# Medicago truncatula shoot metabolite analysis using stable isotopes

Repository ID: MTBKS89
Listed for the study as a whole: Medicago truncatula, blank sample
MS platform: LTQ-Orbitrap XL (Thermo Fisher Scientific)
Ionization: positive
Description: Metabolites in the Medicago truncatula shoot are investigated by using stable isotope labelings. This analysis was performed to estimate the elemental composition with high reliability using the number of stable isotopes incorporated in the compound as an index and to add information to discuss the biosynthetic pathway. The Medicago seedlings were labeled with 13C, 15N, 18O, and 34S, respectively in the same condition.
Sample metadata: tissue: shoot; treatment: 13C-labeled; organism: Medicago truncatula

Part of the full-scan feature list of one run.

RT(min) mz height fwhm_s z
50.98 777.550 2.1e5 44 1
50.98 728.524 1.5e5 171 -
51.11 663.455 3.7e5 88 -
51.14 681.485 2.0e5 84 1
51.14 336.327 1.6e5 24 -
51.14 736.544 1.6e5 97 -
51.14 856.526 1.5e5 88 -
51.21 685.437 1.2e5 82 1
51.27 680.482 4.1e5 88 -
51.31 763.519 1.8e5 97 -
51.31 664.458 1.8e5 86 1
51.45 450.322 5.4e5 13 1
51.54 263.237 3.5e5 13 1
51.54 245.227 1.2e5 13 1
51.77 763.668 1.9e5 25 -
51.80 765.674 2.7e5 25 -
51.80 766.678 2.6e5 25 -
51.80 767.681 2.6e5 25 1
51.80 764.671 2.5e5 25 -
51.80 762.664 1.6e5 23 -
51.80 761.661 1.3e5 23 -
51.80 732.564 1.2e5 25 1
51.91 790.381 1.9e5 9 1
51.98 336.327 1.3e5 13 1
52.06 868.640 1.4e5 20 -
52.06 869.643 1.2e5 20 1
52.06 867.637 1.2e5 20 -
52.13 280.264 2.5e5 18 1
52.13 908.408 2.3e5 11 1
52.21 450.322 3.5e5 42 1
52.36 639.557 1.2e5 229 -
52.40 702.626 1.7e5 70 1
52.72 554.177 2.2e5 12 1
53.12 760.657 1.3e5 33 -
53.16 766.678 3.5e5 33 -
53.16 765.674 3.2e5 33 -
53.16 767.681 3.1e5 33 1
53.16 764.671 3.0e5 33 -
53.16 763.667 2.7e5 33 -
53.16 762.664 2.2e5 33 -
